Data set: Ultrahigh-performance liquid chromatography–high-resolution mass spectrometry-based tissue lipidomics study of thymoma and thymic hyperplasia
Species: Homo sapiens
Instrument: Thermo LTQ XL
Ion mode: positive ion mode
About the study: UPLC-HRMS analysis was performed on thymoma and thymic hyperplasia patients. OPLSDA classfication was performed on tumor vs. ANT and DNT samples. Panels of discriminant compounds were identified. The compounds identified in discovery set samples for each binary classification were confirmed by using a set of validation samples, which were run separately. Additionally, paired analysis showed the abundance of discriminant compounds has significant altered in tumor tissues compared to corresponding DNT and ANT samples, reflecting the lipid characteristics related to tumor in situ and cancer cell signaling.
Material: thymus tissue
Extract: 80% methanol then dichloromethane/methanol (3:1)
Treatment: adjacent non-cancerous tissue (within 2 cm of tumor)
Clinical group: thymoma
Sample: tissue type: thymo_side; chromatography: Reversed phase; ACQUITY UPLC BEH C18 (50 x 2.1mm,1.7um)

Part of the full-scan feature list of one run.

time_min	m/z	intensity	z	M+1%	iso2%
6.46	123.055	4.5e4	-	-	-
6.46	791.565	9.3e3	2	93	-
6.46	196.812	5.5e3	-	-	-
6.46	806.646	3.9e3	1	60	-
6.48	111.091	3.5e4	-	-	-
6.48	660.638	1.5e4	1	45	-
6.48	198.700	3.2e3	-	-	-
6.52	510.486	7.9e3	1	26	-
6.56	703.519	1.0e4	1	49	-
6.56	769.551	6.2e3	-	-	-
6.56	827.659	4.0e3	-	-	-
6.56	703.466	3.4e3	-	-	-
6.59	704.555	1.1e4	-	-	-
6.61	725.553	2.3e4	1	33	9
6.61	715.550	6.4e3	2	79	-
6.61	175.896	6.2e3	-	-	-
6.61	770.052	4.0e3	-	-	-
6.61	997.770	3.3e3	-	-	-
6.61	952.742	2.8e3	1	48	-
6.63	773.536	4.2e4	1	33	8
6.63	968.736	3.0e3	1	75	-
6.65	703.617	9.0e3	1	39	29
6.65	703.495	6.9e3	1	45	-
6.65	703.658	5.4e3	-	-	-
6.65	841.521	4.5e3	1	70	-
6.65	158.081	2.9e3	-	-	-
6.67	703.547	2.9e4	1	45	11
6.67	703.625	1.4e4	1	40	-
6.67	612.590	1.4e4	1	29	-
6.67	703.514	8.9e3	-	-	-
6.67	703.506	8.1e3	1	38	-
6.67	703.650	7.2e3	1	39	-
6.67	704.528	6.0e3	-	-	-
6.67	996.767	5.5e3	-	-	-
6.67	907.514	5.3e3	1	67	-
6.67	704.638	4.4e3	-	-	-
6.68	703.606	2.4e4	1	19	14
6.68	703.553	2.2e4	-	-	-
6.68	862.621	2.0e4	1	45	12
6.68	764.519	1.5e4	-	-	-
6.68	704.608	1.1e4	1	23	-
6.68	196.812	7.4e3	-	-	-
6.70	703.641	5.9e3	1	47	-
6.70	791.568	4.9e3	-	-	-
6.74	536.502	1.9e4	1	28	-
6.74	765.522	7.9e3	-	-	-
6.74	196.813	7.0e3	-	-	-
6.74	658.622	6.5e3	-	-	-
6.74	581.559	5.3e3	1	44	-
6.74	614.595	4.3e3	-	-	-
6.74	950.725	4.2e3	-	-	-
6.74	682.574	3.3e3	1	61	-
6.74	198.705	3.2e3	-	-	-
6.74	965.710	2.9e3	-	-	-
6.74	429.204	2.9e3	-	-	-
6.74	1022.783	2.8e3	-	-	-
6.75	703.526	4.5e3	-	-	-
6.75	518.454	2.9e3	-	-	-
6.77	804.608	4.9e3	1	37	-
6.79	198.702	4.7e3	-	-	-
6.79	431.382	3.4e3	-	-	-
6.81	729.589	6.1e4	1	31	6
6.81	592.564	3.5e3	1	53	-
6.83	554.548	1.4e4	1	30	-
6.83	747.537	2.9e3	1	46	-
6.85	1006.788	3.2e3	-	-	-
6.88	196.814	5.5e3	-	-	-
6.88	748.041	2.8e3	-	-	-
6.90	808.583	7.4e4	1	38	10
6.94	143.081	3.0e3	-	-	-
6.96	522.595	9.4e3	-	-	-
6.96	978.757	7.0e3	-	-	-
6.98	123.055	4.3e4	-	-	-
7.01	1004.772	5.8e3	-	-	-
7.07	634.538	4.9e3	1	32	-
7.07	273.493	3.9e3	-	-	-
7.09	606.506	4.6e3	1	36	-
7.09	758.428	4.2e3	-	-	-
7.09	976.741	3.9e3	1	73	-
7.11	834.597	3.8e3	1	68	-
7.11	198.695	3.0e3	-	-	-
7.12	758.592	3.7e4	1	46	13
7.12	758.654	8.9e3	1	45	-
7.12	198.699	4.6e3	-	-	-
7.14	758.602	4.1e4	1	36	12
7.14	758.475	9.8e3	1	61	-
7.14	759.503	6.6e3	-	-	-
7.14	564.532	5.3e3	1	54	-
7.14	759.667	3.9e3	-	-	-
7.14	942.521	3.8e3	1	59	-
7.16	759.496	5.2e3	-	-	-
7.16	979.761	4.3e3	-	-	-
7.16	960.746	4.3e3	-	-	-
7.16	758.327	3.2e3	-	-	-
7.18	780.548	2.2e4	1	43	-
7.18	189.644	8.8e3	-	-	-
7.18	846.539	5.1e3	1	34	-
7.18	1008.514	3.7e3	1	54	-
7.18	758.878	3.5e3	-	-	-
7.18	758.309	3.5e3	2	105	-
